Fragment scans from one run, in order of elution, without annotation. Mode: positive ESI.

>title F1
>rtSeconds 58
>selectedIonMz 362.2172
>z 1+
Mz=97.0376 y=13
Mz=99.1122 y=20
Mz=101.1248 y=12
Mz=111.1131 y=8
Mz=113.1422 y=18
Mz=115.1346 y=7
Mz=123.0854 y=5
Mz=139.0444 y=4
Mz=141.1614 y=5
Mz=157.0869 y=19
Mz=181.1549 y=5
Mz=215.2357 y=4
Mz=232.2925 y=4
Mz=295.2037 y=5
Mz=302.2411 y=5
Mz=327.1917 y=9
Mz=344.2474 y=21
Mz=345.1723 y=100
//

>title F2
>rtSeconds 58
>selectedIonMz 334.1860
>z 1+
Mz=97.0890 y=46
Mz=109.1320 y=26
Mz=113.0740 y=21
Mz=115.1508 y=43
Mz=123.0680 y=19
Mz=131.1085 y=14
Mz=157.1244 y=24
Mz=167.1086 y=12
Mz=169.1127 y=32
Mz=171.1094 y=17
Mz=225.0340 y=10
Mz=246.1599 y=10
Mz=274.1762 y=13
Mz=276.3021 y=13
Mz=289.2276 y=11
Mz=299.1602 y=21
Mz=316.2152 y=72
Mz=317.2105 y=100
//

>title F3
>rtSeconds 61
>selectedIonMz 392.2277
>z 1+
Mz=97.0937 y=20
Mz=99.1381 y=33
Mz=101.1107 y=11
Mz=111.0389 y=17
Mz=113.0901 y=31
Mz=123.1394 y=13
Mz=127.1060 y=11
Mz=157.1603 y=27
Mz=171.1682 y=11
Mz=262.2556 y=10
Mz=329.1477 y=21
Mz=332.4088 y=11
Mz=334.3398 y=10
Mz=356.3546 y=9
Mz=357.3039 y=42
Mz=373.3615 y=13
Mz=374.2851 y=75
Mz=375.2663 y=100
//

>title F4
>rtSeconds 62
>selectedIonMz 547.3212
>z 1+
Mz=245.1971 y=11
Mz=311.2797 y=12
Mz=357.2794 y=13
Mz=361.2628 y=10
Mz=374.2575 y=13
Mz=415.3186 y=10
Mz=417.3058 y=40
Mz=427.2723 y=18
Mz=449.1028 y=22
Mz=459.3987 y=20
Mz=487.3352 y=24
Mz=489.2632 y=23
Mz=503.4381 y=15
Mz=511.4641 y=11
Mz=512.4182 y=26
Mz=528.6498 y=30
Mz=529.4139 y=100
Mz=530.3804 y=64
//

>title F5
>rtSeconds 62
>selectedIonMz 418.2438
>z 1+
Mz=97.0650 y=100
Mz=99.0442 y=59
Mz=123.0413 y=64
Mz=123.0810 y=74
Mz=137.0568 y=50
Mz=137.0959 y=73
Mz=138.1607 y=47
Mz=145.1590 y=40
Mz=300.0049 y=42
Mz=304.1353 y=52
Mz=317.9889 y=43
Mz=320.7173 y=50
Mz=353.3796 y=47
Mz=359.1492 y=41
Mz=361.1660 y=47
Mz=401.2373 y=46
Mz=401.2717 y=50
//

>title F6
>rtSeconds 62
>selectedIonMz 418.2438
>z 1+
Mz=123.1657 y=9
Mz=193.2456 y=5
Mz=233.0475 y=5
Mz=289.1567 y=7
Mz=293.1572 y=5
Mz=299.2185 y=5
Mz=305.2943 y=5
Mz=317.1844 y=5
Mz=321.1374 y=4
Mz=359.1523 y=14
Mz=361.3575 y=8
Mz=373.3411 y=13
Mz=375.2032 y=4
Mz=383.2690 y=15
Mz=384.2727 y=10
Mz=391.3662 y=5
Mz=401.2321 y=100
Mz=402.1537 y=39
//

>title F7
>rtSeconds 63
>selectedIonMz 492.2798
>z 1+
Mz=111.0909 y=17
Mz=113.1415 y=14
Mz=121.1632 y=12
Mz=137.1291 y=14
Mz=139.1348 y=12
Mz=141.1521 y=15
Mz=155.1405 y=9
Mz=157.0896 y=16
Mz=287.2104 y=12
Mz=362.3202 y=43
Mz=417.3246 y=10
Mz=425.3847 y=10
Mz=432.3649 y=39
Mz=445.5013 y=14
Mz=457.3002 y=38
Mz=473.4403 y=25
Mz=474.4372 y=100
Mz=475.2897 y=79
//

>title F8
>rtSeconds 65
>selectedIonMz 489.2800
Mz=123.0659 y=11
Mz=229.2043 y=9
Mz=283.1974 y=9
Mz=285.2100 y=14
Mz=323.1176 y=9
Mz=357.3322 y=12
Mz=359.2285 y=20
Mz=369.2731 y=15
Mz=391.1046 y=16
Mz=401.1251 y=11
Mz=429.2108 y=24
Mz=431.3758 y=16
Mz=445.3145 y=17
Mz=454.3123 y=23
Mz=470.4517 y=17
Mz=471.3207 y=100
Mz=472.2974 y=80
Mz=480.8658 y=52
//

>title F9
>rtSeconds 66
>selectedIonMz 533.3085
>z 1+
Mz=213.1427 y=12
Mz=253.1579 y=12
Mz=255.1300 y=10
Mz=343.1498 y=20
Mz=403.1662 y=49
Mz=413.2596 y=14
Mz=419.2605 y=10
Mz=435.2505 y=15
Mz=445.2785 y=26
Mz=471.3521 y=9
Mz=473.2689 y=38
Mz=475.2592 y=14
Mz=489.1948 y=14
Mz=497.2653 y=9
Mz=498.2082 y=13
Mz=515.2152 y=100
Mz=516.2349 y=57
Mz=524.8222 y=79
//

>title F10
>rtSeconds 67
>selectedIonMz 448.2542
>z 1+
Mz=99.0718 y=20
Mz=101.0480 y=9
Mz=109.1263 y=19
Mz=115.1004 y=23
Mz=123.0772 y=19
Mz=141.1281 y=13
Mz=157.1510 y=19
Mz=169.0450 y=36
Mz=186.9740 y=11
Mz=204.0024 y=15
Mz=301.2303 y=10
Mz=318.2271 y=40
Mz=371.3007 y=14
Mz=397.3033 y=12
Mz=413.3109 y=38
Mz=429.3932 y=15
Mz=430.3512 y=33
Mz=431.2316 y=100
//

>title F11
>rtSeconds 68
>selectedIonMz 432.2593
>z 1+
Mz=113.0622 y=7
Mz=123.0549 y=9
Mz=226.8499 y=6
Mz=275.2413 y=6
Mz=289.1429 y=6
Mz=303.2928 y=10
Mz=313.2227 y=8
Mz=319.1860 y=6
Mz=345.0485 y=8
Mz=373.1941 y=14
Mz=375.2629 y=16
Mz=382.1438 y=9
Mz=387.3146 y=9
Mz=389.3472 y=6
Mz=391.1848 y=6
Mz=398.3085 y=8
Mz=415.3255 y=75
Mz=416.2654 y=100
//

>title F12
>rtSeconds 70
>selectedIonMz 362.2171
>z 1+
Mz=97.1283 y=20
Mz=101.0737 y=11
Mz=111.1260 y=9
Mz=113.0796 y=17
Mz=115.1414 y=10
Mz=123.1548 y=9
Mz=131.0840 y=7
Mz=141.1788 y=4
Mz=153.1042 y=6
Mz=157.1456 y=16
Mz=232.0996 y=6
Mz=295.1286 y=10
Mz=303.2609 y=5
Mz=304.2602 y=5
Mz=317.2506 y=4
Mz=327.1238 y=15
Mz=344.2516 y=26
Mz=345.2604 y=100
//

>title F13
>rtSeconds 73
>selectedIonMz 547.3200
Mz=269.1992 y=12
Mz=285.0447 y=12
Mz=301.2383 y=13
Mz=303.2296 y=11
Mz=311.3039 y=17
Mz=417.4027 y=64
Mz=427.2918 y=11
Mz=449.1378 y=23
Mz=459.3836 y=13
Mz=487.3035 y=27
Mz=489.4587 y=19
Mz=501.5277 y=13
Mz=503.3813 y=13
Mz=511.2062 y=20
Mz=512.4600 y=15
Mz=528.8115 y=29
Mz=529.4509 y=100
Mz=530.4582 y=53
//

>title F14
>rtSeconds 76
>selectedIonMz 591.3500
Mz=361.3359 y=12
Mz=401.3269 y=13
Mz=417.2092 y=11
Mz=419.3538 y=14
Mz=445.4395 y=13
Mz=459.4185 y=13
Mz=461.2952 y=50
Mz=471.3481 y=13
Mz=493.2052 y=20
Mz=497.3353 y=12
Mz=503.3851 y=22
Mz=517.3418 y=16
Mz=531.4253 y=34
Mz=533.3640 y=22
Mz=555.5123 y=14
Mz=556.3449 y=29
Mz=573.2770 y=100
Mz=574.3210 y=35
//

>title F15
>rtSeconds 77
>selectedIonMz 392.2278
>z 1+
Mz=97.1194 y=16
Mz=99.0377 y=23
Mz=109.0826 y=10
Mz=113.1339 y=29
Mz=115.0816 y=20
Mz=123.0216 y=14
Mz=127.0996 y=12
Mz=139.1351 y=10
Mz=149.1352 y=10
Mz=153.1373 y=9
Mz=157.0941 y=29
Mz=243.1602 y=12
Mz=262.2304 y=9
Mz=332.2183 y=10
Mz=341.1989 y=10
Mz=357.2012 y=31
Mz=374.3163 y=76
Mz=375.2133 y=100
//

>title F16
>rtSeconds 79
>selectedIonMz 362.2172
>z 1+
Mz=97.1225 y=23
Mz=99.1315 y=23
Mz=111.1407 y=9
Mz=113.0536 y=12
Mz=139.1792 y=4
Mz=141.1556 y=6
Mz=157.1587 y=15
Mz=171.2162 y=8
Mz=181.1485 y=6
Mz=232.1897 y=6
Mz=271.2075 y=3
Mz=287.1340 y=4
Mz=302.1728 y=5
Mz=325.3426 y=3
Mz=326.2740 y=4
Mz=327.2136 y=8
Mz=344.2462 y=28
Mz=345.1734 y=100
//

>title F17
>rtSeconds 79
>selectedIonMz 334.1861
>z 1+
Mz=99.0455 y=31
Mz=101.1002 y=35
Mz=113.1521 y=22
Mz=123.1209 y=20
Mz=127.1329 y=8
Mz=149.0631 y=19
Mz=155.1256 y=9
Mz=157.0919 y=22
Mz=167.1967 y=21
Mz=169.1686 y=24
Mz=171.1343 y=40
Mz=187.1523 y=9
Mz=204.1403 y=20
Mz=242.9456 y=13
Mz=270.9489 y=10
Mz=299.1420 y=25
Mz=316.2065 y=71
Mz=317.2546 y=100
//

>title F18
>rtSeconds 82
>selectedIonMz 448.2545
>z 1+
Mz=97.0724 y=12
Mz=99.0982 y=19
Mz=109.0393 y=14
Mz=111.0628 y=11
Mz=113.1433 y=15
Mz=115.1060 y=19
Mz=123.0773 y=20
Mz=141.1305 y=13
Mz=157.1717 y=11
Mz=169.0870 y=30
Mz=204.1248 y=11
Mz=318.1848 y=33
Mz=371.2792 y=14
Mz=385.2904 y=9
Mz=403.2051 y=8
Mz=413.2582 y=25
Mz=430.1624 y=40
Mz=431.2038 y=100
//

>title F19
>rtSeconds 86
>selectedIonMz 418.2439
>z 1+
Mz=99.1057 y=10
Mz=123.1548 y=14
Mz=149.0912 y=6
Mz=153.0464 y=6
Mz=193.1003 y=6
Mz=275.1887 y=10
Mz=293.3025 y=7
Mz=319.2499 y=6
Mz=321.0801 y=8
Mz=342.2219 y=6
Mz=359.2924 y=16
Mz=361.3130 y=10
Mz=373.1371 y=14
Mz=375.3149 y=9
Mz=383.2264 y=23
Mz=384.2200 y=16
Mz=401.2185 y=100
Mz=402.2534 y=45
//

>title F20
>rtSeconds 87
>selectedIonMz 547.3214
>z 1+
Mz=123.0797 y=15
Mz=311.3485 y=16
Mz=329.1989 y=14
Mz=357.3442 y=18
Mz=417.3647 y=52
Mz=427.3002 y=15
Mz=449.2904 y=25
Mz=459.3675 y=26
Mz=485.5491 y=13
Mz=487.3544 y=23
Mz=489.2868 y=25
Mz=501.4065 y=14
Mz=503.5410 y=17
Mz=511.5822 y=24
Mz=512.4919 y=23
Mz=528.7806 y=34
Mz=529.4457 y=100
Mz=530.3575 y=60
//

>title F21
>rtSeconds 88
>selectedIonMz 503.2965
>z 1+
Mz=264.3016 y=23
Mz=269.0192 y=10
Mz=313.2458 y=14
Mz=371.2583 y=11
Mz=373.2575 y=22
Mz=383.2247 y=10
Mz=405.0394 y=18
Mz=415.1952 y=27
Mz=426.3436 y=9
Mz=429.3132 y=12
Mz=441.4874 y=9
Mz=443.4379 y=9
Mz=445.2436 y=19
Mz=459.3129 y=11
Mz=467.4502 y=13
Mz=468.2906 y=22
Mz=485.1507 y=100
Mz=486.2590 y=58
//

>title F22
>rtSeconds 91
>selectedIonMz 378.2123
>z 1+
Mz=97.1117 y=48
Mz=99.0803 y=74
Mz=101.1069 y=24
Mz=113.0943 y=49
Mz=115.1328 y=57
Mz=123.1031 y=40
Mz=137.1477 y=20
Mz=138.9931 y=13
Mz=141.1500 y=41
Mz=157.1489 y=39
Mz=171.1464 y=19
Mz=190.9591 y=14
Mz=248.1104 y=39
Mz=318.2548 y=16
Mz=343.1930 y=15
Mz=359.4430 y=15
Mz=360.2250 y=61
Mz=361.2666 y=100
//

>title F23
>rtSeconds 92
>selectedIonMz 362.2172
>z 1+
Mz=95.1121 y=12
Mz=97.1245 y=19
Mz=99.0335 y=26
Mz=101.1254 y=19
Mz=113.0832 y=26
Mz=121.0621 y=6
Mz=123.0910 y=19
Mz=151.1706 y=6
Mz=157.1212 y=16
Mz=215.2553 y=5
Mz=232.2364 y=5
Mz=295.3437 y=5
Mz=302.3288 y=9
Mz=317.2813 y=6
Mz=327.2209 y=9
Mz=343.1976 y=11
Mz=344.4018 y=35
Mz=345.2106 y=100
//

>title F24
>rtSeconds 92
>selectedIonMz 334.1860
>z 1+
Mz=97.0464 y=27
Mz=99.1077 y=22
Mz=101.0901 y=26
Mz=109.0941 y=11
Mz=111.1040 y=18
Mz=113.0655 y=23
Mz=115.0449 y=28
Mz=123.0928 y=10
Mz=149.1073 y=12
Mz=155.2021 y=10
Mz=157.1792 y=13
Mz=167.1573 y=21
Mz=169.1736 y=13
Mz=171.1564 y=29
Mz=274.1443 y=11
Mz=299.1340 y=17
Mz=316.2776 y=56
Mz=317.1964 y=100
//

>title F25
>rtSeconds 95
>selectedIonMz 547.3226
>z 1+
Mz=311.2942 y=23
Mz=327.3391 y=10
Mz=401.3320 y=10
Mz=403.3314 y=11
Mz=417.2693 y=50
Mz=427.3107 y=16
Mz=433.4007 y=11
Mz=449.1335 y=22
Mz=459.2742 y=16
Mz=473.3719 y=22
Mz=485.4574 y=14
Mz=487.2112 y=23
Mz=489.3876 y=12
Mz=503.1045 y=18
Mz=512.2205 y=33
Mz=528.7583 y=29
Mz=529.3636 y=100
Mz=530.4214 y=53
//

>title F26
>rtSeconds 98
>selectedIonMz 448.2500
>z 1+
Mz=99.0589 y=18
Mz=109.1201 y=18
Mz=111.0971 y=11
Mz=113.1206 y=18
Mz=115.0492 y=21
Mz=123.1443 y=23
Mz=137.1024 y=12
Mz=141.0812 y=12
Mz=157.1299 y=14
Mz=169.0853 y=36
Mz=204.2446 y=11
Mz=318.2379 y=43
Mz=371.3324 y=16
Mz=381.3109 y=11
Mz=388.2690 y=10
Mz=413.3369 y=41
Mz=430.4200 y=34
Mz=431.2400 y=100
//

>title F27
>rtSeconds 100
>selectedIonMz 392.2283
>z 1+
Mz=97.0709 y=22
Mz=99.0305 y=17
Mz=101.0774 y=14
Mz=111.0881 y=15
Mz=113.0316 y=30
Mz=115.1001 y=14
Mz=123.1288 y=12
Mz=125.0669 y=9
Mz=157.1119 y=31
Mz=262.1703 y=9
Mz=329.2446 y=19
Mz=332.1507 y=9
Mz=334.2995 y=8
Mz=356.2566 y=11
Mz=357.1808 y=31
Mz=373.3290 y=14
Mz=374.3009 y=60
Mz=375.1889 y=100
//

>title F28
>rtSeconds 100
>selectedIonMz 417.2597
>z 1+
Mz=97.1186 y=7
Mz=99.0510 y=12
Mz=111.0927 y=8
Mz=113.1006 y=6
Mz=115.0368 y=5
Mz=123.1239 y=9
Mz=127.0910 y=5
Mz=139.1363 y=5
Mz=155.1349 y=5
Mz=157.0804 y=11
Mz=169.0922 y=8
Mz=288.3028 y=5
Mz=341.2227 y=17
Mz=343.2222 y=5
Mz=358.3094 y=8
Mz=383.2792 y=27
Mz=400.3047 y=15
Mz=401.2376 y=100
//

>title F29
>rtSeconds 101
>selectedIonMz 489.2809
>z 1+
Mz=329.4017 y=12
Mz=359.2886 y=20
Mz=369.0419 y=9
Mz=383.2362 y=9
Mz=389.3243 y=9
Mz=391.1794 y=13
Mz=401.2407 y=12
Mz=412.2432 y=12
Mz=415.2122 y=10
Mz=429.2899 y=18
Mz=431.2594 y=14
Mz=443.3356 y=17
Mz=453.4980 y=20
Mz=454.4182 y=11
Mz=470.8465 y=36
Mz=471.4721 y=100
Mz=472.3751 y=69
Mz=480.8933 y=51
//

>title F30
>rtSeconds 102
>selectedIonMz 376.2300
Mz=97.1248 y=11
Mz=99.0187 y=32
Mz=101.0470 y=5
Mz=109.0371 y=6
Mz=111.0796 y=8
Mz=113.0121 y=10
Mz=115.1174 y=6
Mz=123.1321 y=8
Mz=141.1335 y=5
Mz=156.9975 y=44
Mz=169.1623 y=9
Mz=181.1817 y=5
Mz=299.1407 y=8
Mz=301.1580 y=6
Mz=313.2302 y=5
Mz=341.1444 y=36
Mz=358.2425 y=18
Mz=359.1888 y=100
//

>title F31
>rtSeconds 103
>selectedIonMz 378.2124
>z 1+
Mz=97.0740 y=19
Mz=99.0261 y=72
Mz=109.1398 y=20
Mz=113.1172 y=34
Mz=115.0599 y=47
Mz=123.0390 y=40
Mz=124.1308 y=11
Mz=141.0975 y=26
Mz=155.2032 y=19
Mz=157.1266 y=53
Mz=171.1868 y=17
Mz=181.1237 y=13
Mz=231.0761 y=30
Mz=248.2328 y=33
Mz=315.2423 y=15
Mz=343.0627 y=30
Mz=360.3408 y=100
Mz=361.2347 y=92
//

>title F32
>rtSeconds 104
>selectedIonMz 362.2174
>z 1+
Mz=97.0769 y=19
Mz=101.1012 y=16
Mz=111.1203 y=7
Mz=113.0478 y=21
Mz=115.0551 y=11
Mz=123.0068 y=11
Mz=137.0246 y=5
Mz=139.0477 y=5
Mz=141.0871 y=6
Mz=156.9995 y=18
Mz=215.0890 y=5
Mz=232.2561 y=6
Mz=287.1875 y=4
Mz=295.2404 y=5
Mz=302.1938 y=5
Mz=327.0996 y=7
Mz=344.2028 y=22
Mz=345.1753 y=100
//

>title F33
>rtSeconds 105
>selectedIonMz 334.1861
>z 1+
Mz=97.0430 y=36
Mz=109.1065 y=18
Mz=111.0650 y=17
Mz=113.0836 y=26
Mz=115.1219 y=24
Mz=123.1320 y=22
Mz=141.1133 y=12
Mz=149.0074 y=11
Mz=157.1848 y=15
Mz=167.1048 y=17
Mz=169.1220 y=25
Mz=171.0522 y=24
Mz=204.1753 y=18
Mz=243.1330 y=11
Mz=274.2035 y=15
Mz=299.2185 y=20
Mz=316.1699 y=63
Mz=317.1132 y=100
//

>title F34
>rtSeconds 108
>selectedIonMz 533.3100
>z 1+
Mz=271.2281 y=8
Mz=329.2302 y=10
Mz=343.2005 y=11
Mz=403.3059 y=33
Mz=413.2503 y=16
Mz=433.2598 y=10
Mz=435.0993 y=18
Mz=445.2307 y=25
Mz=456.2031 y=10
Mz=473.3037 y=28
Mz=475.3708 y=20
Mz=497.2763 y=10
Mz=498.3027 y=21
Mz=515.1959 y=100
Mz=516.2266 y=52
Mz=521.8529 y=15
Mz=524.8683 y=35
Mz=533.3065 y=8
//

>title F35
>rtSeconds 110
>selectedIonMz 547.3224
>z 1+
Mz=311.2606 y=9
Mz=343.2921 y=11
Mz=357.3520 y=11
Mz=374.1956 y=8
Mz=417.2192 y=52
Mz=427.2765 y=9
Mz=449.2101 y=14
Mz=459.1040 y=22
Mz=470.3016 y=9
Mz=473.3116 y=8
Mz=487.2127 y=26
Mz=489.3342 y=17
Mz=496.2738 y=8
Mz=501.5303 y=16
Mz=503.3116 y=10
Mz=512.3568 y=28
Mz=529.2386 y=100
Mz=530.3293 y=44
//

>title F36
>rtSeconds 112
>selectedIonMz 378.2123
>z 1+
Mz=85.1211 y=41
Mz=97.1103 y=64
Mz=99.1163 y=93
Mz=101.1085 y=53
Mz=113.1097 y=62
Mz=123.1359 y=43
Mz=137.1250 y=26
Mz=141.1202 y=99
Mz=142.1661 y=25
Mz=155.0968 y=37
Mz=157.1570 y=65
Mz=171.1458 y=17
Mz=231.2466 y=27
Mz=248.2418 y=82
Mz=318.2966 y=22
Mz=343.2166 y=38
Mz=360.3395 y=91
Mz=361.2887 y=100
//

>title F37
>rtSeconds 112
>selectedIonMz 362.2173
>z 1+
Mz=97.0759 y=16
Mz=99.0863 y=24
Mz=101.0426 y=11
Mz=111.0303 y=12
Mz=113.0414 y=11
Mz=115.1560 y=4
Mz=123.1152 y=9
Mz=131.1335 y=4
Mz=139.0485 y=5
Mz=157.0145 y=21
Mz=181.1906 y=9
Mz=232.1825 y=10
Mz=295.2839 y=7
Mz=302.2567 y=5
Mz=317.2744 y=5
Mz=327.1629 y=9
Mz=344.2920 y=25
Mz=345.1789 y=100
//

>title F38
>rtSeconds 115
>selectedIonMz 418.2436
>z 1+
Mz=123.1221 y=8
Mz=193.1602 y=8
Mz=275.2925 y=12
Mz=291.1521 y=9
Mz=319.1906 y=8
Mz=331.2647 y=9
Mz=345.3722 y=9
Mz=355.2265 y=10
Mz=359.4037 y=17
Mz=361.2173 y=16
Mz=363.3553 y=9
Mz=373.3658 y=14
Mz=375.1663 y=11
Mz=383.2891 y=16
Mz=384.3057 y=17
Mz=400.4564 y=13
Mz=401.3487 y=100
Mz=402.2349 y=55
//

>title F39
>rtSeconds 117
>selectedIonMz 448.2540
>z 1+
Mz=97.0315 y=14
Mz=99.0368 y=21
Mz=109.0013 y=10
Mz=111.0848 y=13
Mz=113.0924 y=17
Mz=115.0734 y=25
Mz=123.1147 y=13
Mz=141.1137 y=13
Mz=157.1319 y=19
Mz=169.1406 y=30
Mz=204.0276 y=14
Mz=318.1725 y=32
Mz=371.2383 y=16
Mz=385.2075 y=10
Mz=413.2074 y=37
Mz=429.2777 y=13
Mz=430.2698 y=29
Mz=431.2042 y=100
//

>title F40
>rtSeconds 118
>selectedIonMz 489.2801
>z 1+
Mz=239.2235 y=12
Mz=273.1266 y=12
Mz=341.2592 y=8
Mz=359.0883 y=31
Mz=369.2406 y=9
Mz=391.1030 y=8
Mz=401.3193 y=10
Mz=425.3969 y=12
Mz=429.3551 y=15
Mz=431.4031 y=17
Mz=443.3320 y=12
Mz=445.3614 y=9
Mz=453.5321 y=17
Mz=454.3381 y=21
Mz=470.5569 y=16
Mz=471.3943 y=100
Mz=472.3640 y=61
Mz=480.8594 y=50
//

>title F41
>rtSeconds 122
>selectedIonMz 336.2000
Mz=95.1126 y=4
Mz=101.1410 y=7
Mz=141.1803 y=8
Mz=162.1929 y=6
Mz=164.1239 y=9
Mz=206.2442 y=8
Mz=217.2003 y=4
Mz=222.2639 y=8
Mz=251.1481 y=5
Mz=258.2120 y=4
Mz=278.2231 y=9
Mz=285.2659 y=6
Mz=290.2488 y=12
Mz=291.9919 y=7
Mz=294.3000 y=4
Mz=301.1112 y=7
Mz=318.3217 y=100
Mz=319.2582 y=31
//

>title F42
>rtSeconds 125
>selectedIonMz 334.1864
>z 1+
Mz=99.0611 y=22
Mz=109.0961 y=26
Mz=111.1485 y=17
Mz=115.1212 y=18
Mz=123.1284 y=20
Mz=141.1059 y=11
Mz=149.0852 y=11
Mz=157.0590 y=21
Mz=165.1440 y=12
Mz=167.1542 y=10
Mz=169.1636 y=32
Mz=171.1031 y=28
Mz=204.2385 y=16
Mz=257.2612 y=13
Mz=271.2567 y=9
Mz=299.2396 y=14
Mz=316.2751 y=70
Mz=317.2415 y=100
//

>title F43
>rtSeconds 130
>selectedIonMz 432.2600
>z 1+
Mz=97.0708 y=4
Mz=99.0416 y=5
Mz=111.0718 y=5
Mz=113.0310 y=7
Mz=123.0910 y=6
Mz=125.0340 y=3
Mz=127.0420 y=3
Mz=153.0071 y=4
Mz=157.0713 y=5
Mz=169.0599 y=3
Mz=171.1094 y=3
Mz=302.1724 y=4
Mz=355.2558 y=4
Mz=381.3159 y=5
Mz=397.1712 y=15
Mz=413.2122 y=2
Mz=414.3360 y=11
Mz=415.2735 y=100
//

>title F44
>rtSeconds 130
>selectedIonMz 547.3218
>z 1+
Mz=229.1937 y=10
Mz=311.2971 y=9
Mz=317.2458 y=8
Mz=359.1230 y=10
Mz=417.2612 y=42
Mz=427.1252 y=24
Mz=449.1167 y=13
Mz=459.4555 y=16
Mz=484.5587 y=9
Mz=485.5211 y=11
Mz=487.4275 y=22
Mz=489.3132 y=10
Mz=501.4020 y=9
Mz=511.5838 y=17
Mz=512.4064 y=22
Mz=528.6578 y=18
Mz=529.4695 y=100
Mz=530.4072 y=49
//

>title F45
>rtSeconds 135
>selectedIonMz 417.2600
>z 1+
Mz=123.1505 y=12
Mz=255.1070 y=8
Mz=279.2419 y=9
Mz=297.2132 y=14
Mz=310.1105 y=7
Mz=313.1820 y=8
Mz=319.1554 y=11
Mz=329.1309 y=31
Mz=353.3537 y=11
Mz=357.2947 y=9
Mz=359.2820 y=14
Mz=371.3276 y=13
Mz=373.2842 y=8
Mz=375.2416 y=13
Mz=381.2953 y=17
Mz=382.2692 y=17
Mz=399.2595 y=83
Mz=400.2345 y=100
//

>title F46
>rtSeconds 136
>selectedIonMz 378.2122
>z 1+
Mz=97.0527 y=43
Mz=99.0861 y=64
Mz=101.0813 y=27
Mz=109.1317 y=13
Mz=111.1408 y=29
Mz=115.1477 y=43
Mz=123.1562 y=37
Mz=136.9880 y=23
Mz=141.0758 y=29
Mz=144.1542 y=10
Mz=157.1501 y=37
Mz=231.1566 y=13
Mz=248.2039 y=35
Mz=342.2060 y=14
Mz=343.2499 y=20
Mz=360.2824 y=100
Mz=361.2519 y=51
Mz=369.3065 y=13
//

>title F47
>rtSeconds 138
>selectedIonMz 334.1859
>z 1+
Mz=97.0847 y=24
Mz=99.1284 y=19
Mz=113.0390 y=30
Mz=115.0658 y=24
Mz=123.0582 y=20
Mz=149.1434 y=18
Mz=155.1116 y=13
Mz=157.0631 y=27
Mz=167.1605 y=28
Mz=169.1279 y=32
Mz=171.1545 y=30
Mz=274.2233 y=16
Mz=288.2761 y=13
Mz=298.2148 y=13
Mz=299.2120 y=30
Mz=306.3047 y=13
Mz=316.3083 y=70
Mz=317.2701 y=100
//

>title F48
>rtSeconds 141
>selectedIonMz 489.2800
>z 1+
Mz=123.0271 y=3
Mz=283.0370 y=4
Mz=335.2299 y=3
Mz=359.1816 y=5
Mz=369.2885 y=4
Mz=401.2802 y=4
Mz=412.2841 y=4
Mz=425.2107 y=3
Mz=429.3207 y=4
Mz=431.1527 y=4
Mz=433.1681 y=4
Mz=443.3737 y=5
Mz=445.4097 y=3
Mz=453.3103 y=5
Mz=454.2574 y=10
Mz=471.2531 y=54
Mz=472.3641 y=36
Mz=480.8049 y=100
//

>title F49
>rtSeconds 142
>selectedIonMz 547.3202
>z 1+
Mz=123.0034 y=7
Mz=177.1245 y=11
Mz=309.3168 y=7
Mz=311.2373 y=10
Mz=417.2471 y=27
Mz=459.4095 y=17
Mz=473.4191 y=7
Mz=485.2890 y=12
Mz=487.3094 y=16
Mz=489.3854 y=14
Mz=501.4345 y=8
Mz=503.4558 y=19
Mz=511.3856 y=17
Mz=512.4118 y=22
Mz=528.3963 y=15
Mz=529.3744 y=100
Mz=530.3300 y=52
Mz=538.7141 y=12
//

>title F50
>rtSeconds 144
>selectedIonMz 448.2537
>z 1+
Mz=97.0967 y=14
Mz=109.0203 y=14
Mz=111.1228 y=11
Mz=113.0369 y=18
Mz=115.1238 y=27
Mz=141.1165 y=12
Mz=155.1696 y=11
Mz=157.1648 y=15
Mz=165.1321 y=13
Mz=169.0345 y=34
Mz=187.0847 y=11
Mz=204.2010 y=14
Mz=318.2043 y=39
Mz=371.2783 y=11
Mz=413.3311 y=30
Mz=429.4512 y=20
Mz=430.4034 y=54
Mz=431.3398 y=100
//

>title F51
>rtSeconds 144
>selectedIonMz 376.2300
Mz=97.0772 y=14
Mz=99.0503 y=40
Mz=101.0165 y=6
Mz=109.0904 y=4
Mz=111.1350 y=7
Mz=113.1321 y=12
Mz=115.1048 y=9
Mz=123.1279 y=8
Mz=127.0988 y=4
Mz=157.0349 y=44
Mz=169.0796 y=9
Mz=171.1554 y=6
Mz=299.2797 y=5
Mz=340.3846 y=5
Mz=341.1912 y=39
Mz=357.2856 y=8
Mz=358.2700 y=25
Mz=359.1890 y=100
//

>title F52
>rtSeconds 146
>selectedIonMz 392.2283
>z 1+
Mz=97.0669 y=22
Mz=99.0774 y=26
Mz=111.0335 y=13
Mz=113.0456 y=27
Mz=123.0735 y=16
Mz=127.0934 y=11
Mz=149.0639 y=16
Mz=157.1617 y=21
Mz=329.1479 y=11
Mz=337.0357 y=73
Mz=341.1465 y=13
Mz=356.3567 y=15
Mz=357.2047 y=29
Mz=360.0709 y=34
Mz=373.2911 y=32
Mz=374.3094 y=85
Mz=375.2103 y=100
Mz=384.2533 y=16
//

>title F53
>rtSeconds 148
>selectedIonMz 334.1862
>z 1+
Mz=97.0902 y=38
Mz=99.1294 y=26
Mz=101.0836 y=28
Mz=109.0347 y=18
Mz=111.1318 y=19
Mz=113.0607 y=22
Mz=115.0842 y=32
Mz=123.1285 y=27
Mz=149.1009 y=19
Mz=157.1850 y=25
Mz=167.1047 y=14
Mz=169.1100 y=46
Mz=171.1755 y=37
Mz=204.1698 y=14
Mz=271.3032 y=16
Mz=299.2513 y=21
Mz=316.2374 y=90
Mz=317.1438 y=100
//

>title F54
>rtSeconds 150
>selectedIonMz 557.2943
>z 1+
Mz=199.1295 y=29
Mz=201.1503 y=9
Mz=343.2742 y=100
Mz=411.2167 y=6
Mz=413.2333 y=3
Mz=482.2935 y=34
Mz=525.3132 y=7
Mz=539.3820 y=4
//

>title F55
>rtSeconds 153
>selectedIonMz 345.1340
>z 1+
Mz=90.8595 y=2
Mz=104.9924 y=40
Mz=113.0605 y=4
Mz=123.0815 y=4
Mz=128.8955 y=2
Mz=139.0729 y=3
Mz=148.9960 y=5
Mz=164.9061 y=3
Mz=175.9488 y=3
Mz=177.0681 y=26
Mz=180.9776 y=6
Mz=183.8109 y=3
Mz=219.0410 y=4
Mz=262.9820 y=27
Mz=271.1200 y=3
Mz=287.0814 y=100
Mz=301.1632 y=3
Mz=313.0230 y=9
//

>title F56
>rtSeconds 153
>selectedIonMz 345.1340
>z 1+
Mz=263.0337 y=3
Mz=287.1275 y=100
Mz=299.3065 y=2
Mz=327.2755 y=12
Mz=328.2957 y=11
//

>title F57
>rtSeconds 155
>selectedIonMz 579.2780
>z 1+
Mz=335.3336 y=13
Mz=349.1811 y=12
Mz=365.1999 y=36
Mz=421.3322 y=13
Mz=433.3613 y=15
Mz=448.4569 y=12
Mz=449.3138 y=28
Mz=461.3181 y=14
Mz=465.3058 y=14
Mz=491.3509 y=14
Mz=519.3077 y=28
Mz=521.3505 y=24
Mz=543.2838 y=17
Mz=547.3652 y=50
Mz=560.5443 y=25
Mz=561.4463 y=100
Mz=562.3885 y=28
Mz=570.1587 y=22
//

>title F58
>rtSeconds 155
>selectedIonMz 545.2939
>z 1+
Mz=110.0966 y=4
Mz=116.0707 y=7
Mz=185.1289 y=100
Mz=187.1444 y=33
Mz=199.1446 y=14
Mz=256.2025 y=5
Mz=331.2348 y=61
Mz=545.2970 y=5
//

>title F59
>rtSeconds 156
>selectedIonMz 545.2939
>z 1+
Mz=185.1468 y=13
Mz=187.1612 y=17
Mz=199.1594 y=3
Mz=331.2589 y=100
Mz=413.2530 y=3
Mz=513.3205 y=4
//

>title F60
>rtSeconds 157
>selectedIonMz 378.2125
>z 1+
Mz=97.0770 y=66
Mz=99.0595 y=87
Mz=101.1206 y=47
Mz=111.1362 y=30
Mz=115.0883 y=82
Mz=123.0959 y=67
Mz=141.1544 y=39
Mz=142.1871 y=26
Mz=155.1453 y=22
Mz=157.0074 y=81
Mz=231.2219 y=23
Mz=248.1362 y=77
Mz=313.2841 y=32
Mz=320.1411 y=22
Mz=332.1991 y=37
Mz=345.2248 y=51
Mz=360.4207 y=100
Mz=361.2122 y=97
//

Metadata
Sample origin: Homo sapiens
Mass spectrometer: LTQ Orbitrap Velos
Study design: Human hepatocarcinoma cells (Huh7) were infected with Ebola virus or mock-treated and sampled over a 0-72 h time course for lipidomics. The design compares infected cells with time-matched mock controls.
Preparation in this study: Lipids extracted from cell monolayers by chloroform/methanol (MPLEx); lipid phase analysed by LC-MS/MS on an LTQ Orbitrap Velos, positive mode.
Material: hepatocarcinoma cell line cells
Method: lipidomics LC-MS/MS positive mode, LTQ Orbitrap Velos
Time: 48 h
Treatment: Ebola virus infection
Extract: chloroform/methanol lipid phase (MPLEx)
Data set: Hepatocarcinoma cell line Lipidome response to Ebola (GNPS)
